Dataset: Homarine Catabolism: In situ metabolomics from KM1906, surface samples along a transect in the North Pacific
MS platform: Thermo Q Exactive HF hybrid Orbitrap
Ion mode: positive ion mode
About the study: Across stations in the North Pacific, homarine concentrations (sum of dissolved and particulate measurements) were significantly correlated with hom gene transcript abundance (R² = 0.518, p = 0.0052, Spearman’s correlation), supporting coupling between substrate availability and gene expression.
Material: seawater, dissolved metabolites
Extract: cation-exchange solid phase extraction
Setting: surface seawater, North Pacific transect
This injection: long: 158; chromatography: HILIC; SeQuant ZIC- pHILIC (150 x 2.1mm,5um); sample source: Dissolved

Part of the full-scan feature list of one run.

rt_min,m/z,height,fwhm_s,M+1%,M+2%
12.19,382.877,5.3e4,51,-,-
12.19,353.905,3.9e4,50,-,-
12.19,438.829,3.4e4,26,-,-
12.19,220.925,2.5e4,47,-,-
12.19,129.957,1.9e4,22,-,-
12.21,300.885,8.8e4,88,-,-
12.21,168.946,8.3e4,32,-,-
12.21,275.928,5.4e4,82,-,-
12.21,422.869,2.4e4,34,-,-
12.21,299.943,2.0e4,25,-,-
12.21,142.948,1.9e4,45,-,-
12.21,374.853,1.8e4,26,-,-
12.21,185.117,1.7e4,16,-,-
12.21,158.117,1.6e4,29,-,-
12.21,88.040,1.6e4,11,-,-
12.21,129.091,1.6e4,30,-,-
12.21,381.880,1.5e4,7,-,-
12.22,134.045,7.6e4,16,-,-
12.22,178.009,4.5e4,12,-,-
12.22,315.920,4.3e4,31,-,-
12.22,268.893,2.3e4,26,-,-
12.22,358.877,2.1e4,40,-,-
12.22,360.852,2.1e4,41,-,-
12.22,208.934,2.0e4,14,-,-
12.22,121.076,1.9e4,47,-,-
12.22,162.076,1.9e4,10,-,-
12.22,314.886,1.8e4,39,-,-
12.22,378.905,1.8e4,19,-,-
12.24,124.041,1.9e4,61,-,-
12.24,164.981,1.8e4,41,-,-
12.25,274.894,3.1e4,26,-,-
12.27,219.936,2.0e4,30,-,-
12.27,126.953,1.6e4,8,-,-
12.29,120.972,2.1e4,45,-,-
12.29,100.040,1.8e4,70,-,-
12.29,457.879,1.8e4,36,-,-
12.29,101.079,1.7e4,12,-,-
12.29,126.053,1.6e4,23,-,-
12.30,478.865,7.6e4,56,-,-
12.30,203.956,5.7e4,31,-,-
12.30,202.933,1.8e4,17,-,-
12.30,476.891,1.7e4,25,-,-
12.30,146.092,1.7e4,39,-,-
12.32,234.918,6.9e4,29,-,-
12.32,318.895,2.0e4,36,-,-
12.32,294.877,1.9e4,45,-,-
12.32,470.938,1.8e4,33,-,-
12.32,334.089,1.6e4,16,-,-
12.33,322.867,1.9e4,27,-,-
12.33,186.944,1.7e4,35,-,-
12.37,398.913,2.1e4,29,-,-
12.37,356.279,1.6e4,12,-,-
12.40,477.104,2.8e4,15,-,-
12.40,185.117,1.8e4,6,-,-
12.40,95.019,1.6e4,13,-,-
12.40,130.061,1.5e4,34,-,-
12.41,483.110,8.7e4,14,-,-
12.41,434.137,7.4e4,20,-,-
12.41,211.041,7.2e4,16,-,-
12.41,433.103,5.0e4,15,-,-
12.41,545.110,3.5e4,11,-,-
12.41,629.092,3.1e4,5,-,-
12.41,418.159,2.5e4,16,-,-
12.41,460.124,2.4e4,17,-,-
12.41,573.093,1.6e4,7,-,-
12.41,833.021,1.6e4,9,-,-
12.43,374.194,4.9e4,15,-,-
12.43,400.221,4.4e4,15,-,-
12.43,337.153,4.0e4,12,-,-
12.43,398.124,3.2e4,12,-,-
12.43,481.120,3.1e4,13,-,-
12.43,495.115,2.6e4,15,-,-
12.43,161.128,2.5e4,35,-,-
12.43,392.116,2.3e4,13,-,-
12.43,755.043,2.3e4,13,-,-
12.43,340.348,2.0e4,23,-,-
12.43,215.164,1.9e4,60,-,-
12.43,374.137,1.9e4,9,-,-
12.44,60.058,6.8e4,145,-,-
12.44,174.040,3.1e4,13,-,-
12.44,111.081,2.0e4,22,-,-
12.46,229.199,1.6e4,7,-,-
12.47,726.346,4.4e4,12,-,-
12.47,462.124,3.4e4,16,-,-
12.47,520.175,2.5e4,11,-,-
12.47,455.123,2.5e4,14,-,-
12.47,751.073,2.2e4,7,-,-
12.47,140.037,2.0e4,176,-,-
12.47,476.164,1.7e4,9,-,-
12.47,462.146,1.6e4,15,-,-
12.47,234.133,1.6e4,86,-,-
12.47,128.082,1.6e4,52,-,-
12.49,543.162,5.9e4,12,-,-
12.49,730.298,5.7e4,10,-,-
12.49,375.139,4.4e4,16,-,-
12.49,649.107,2.9e4,13,-,-
12.49,815.283,2.6e4,10,-,-
12.49,227.444,2.2e4,48,-,-
12.49,227.081,2.0e4,11,-,-
12.49,673.095,2.0e4,12,-,-
12.49,417.125,2.0e4,17,-,-
12.51,96.056,8.2e4,10,-,-
12.51,120.056,6.2e4,11,-,-
12.51,588.233,5.5e4,14,-,-
12.51,69.045,5.0e4,10,-,-
12.51,84.056,4.0e4,11,-,-
12.51,97.051,3.3e4,7,-,-
12.51,86.097,3.1e4,19,-,-
12.51,122.060,2.0e4,18,-,-
12.51,117.102,1.9e4,215,-,-
12.51,136.062,1.9e4,24,-,-
12.51,135.066,1.8e4,37,-,-
12.51,84.081,1.7e4,25,-,-
12.51,122.027,1.6e4,12,-,-
12.51,230.175,1.5e4,22,-,-
12.52,96.045,7.1e4,17,-,-
12.52,85.051,6.3e4,9,-,-
12.52,515.162,4.8e4,11,-,-
12.52,123.055,3.8e4,15,-,-
12.52,77.039,3.4e4,39,-,-
12.52,89.042,2.9e4,12,-,-
12.52,144.081,2.6e4,15,-,-
12.52,107.061,2.6e4,11,-,-
12.52,370.183,2.3e4,14,-,-
12.52,142.996,2.0e4,88,-,-
12.52,110.060,1.9e4,69,-,-
12.52,128.107,1.9e4,55,-,-
12.52,272.142,1.9e4,41,-,-
12.54,571.151,7.1e4,11,-,-
12.54,176.066,3.9e4,11,-,-
12.54,537.145,2.9e4,11,-,-
12.54,122.071,2.5e4,72,-,-
12.54,627.144,1.9e4,10,-,-
12.54,113.060,1.8e4,24,-,-
12.54,252.045,1.8e4,40,-,-
12.54,248.029,1.7e4,8,-,-
12.55,236.072,7.1e4,338,-,-
12.55,91.055,6.1e4,695,-,-
12.55,311.056,6.1e4,10,-,-
12.55,544.213,4.3e4,9,-,-
12.55,202.032,3.5e4,15,-,-
12.55,224.014,3.5e4,14,-,-
12.55,260.055,2.4e4,8,-,-
12.55,162.998,2.2e4,10,-,-
12.55,153.077,1.9e4,102,-,-
12.55,159.065,1.9e4,56,-,-
12.55,204.979,1.8e4,11,-,-
12.55,346.066,1.7e4,9,-,-
12.55,164.107,1.6e4,8,-,-
12.57,549.169,7.9e4,12,-,-
12.57,243.059,6.4e4,13,-,-
12.57,265.041,4.3e4,15,-,-
12.57,264.007,4.1e4,15,-,-
12.57,333.038,4.1e4,12,-,-
12.57,226.047,2.6e4,14,-,-
12.57,593.132,2.1e4,13,-,-
12.57,242.025,2.1e4,13,-,-
12.57,329.978,2.0e4,11,-,-
12.57,101.079,1.9e4,20,-,-
12.58,228.997,5.8e4,17,-,-
12.58,208.049,2.3e4,14,-,-
12.58,361.028,2.0e4,7,-,-
12.60,140.107,1.5e4,16,-,-
12.62,383.010,2.3e4,8,-,-
12.62,179.063,1.7e4,58,-,-
12.63,172.024,3.5e4,14,-,-
12.63,166.050,2.0e4,61,-,-
12.63,92.071,2.0e4,73,-,-
12.63,136.076,1.6e4,62,-,-
12.63,243.206,1.5e4,7,-,-
12.65,215.988,2.9e4,13,-,-
12.65,293.030,2.9e4,13,-,-
12.65,155.118,1.6e4,39,-,-
12.65,150.091,1.6e4,24,-,-
12.66,238.976,8.4e4,15,-,-
12.66,190.057,4.7e4,13,-,-
12.66,232.968,2.1e4,9,-,-
12.66,66.034,2.0e4,53,-,-
12.66,218.990,1.9e4,11,-,-
12.66,252.004,1.8e4,11,-,-
12.66,255.116,1.7e4,19,-,-
12.66,139.050,1.6e4,14,-,-
12.66,157.122,1.6e4,17,-,-
12.68,258.021,3.5e4,15,-,-
12.68,278.969,3.1e4,7,-,-
12.68,183.102,1.8e4,65,-,-
12.68,136.112,1.7e4,24,-,-
12.68,194.006,1.6e4,8,-,-
12.69,236.039,2.4e4,15,-,-
12.71,273.986,2.2e4,9,-,-
12.71,138.055,1.8e4,12,-,-
12.71,191.110,1.6e4,20,-,-
12.71,329.279,1.6e4,70,-,-
12.71,280.003,1.6e4,10,-,-
12.71,211.169,1.5e4,9,-,-
12.74,261.143,1.7e4,28,-,-
12.74,360.851,1.5e4,44,-,-
12.76,140.959,7.9e4,73,-,-
12.77,374.853,1.6e4,21,-,-
12.77,72.045,1.5e4,20,-,-
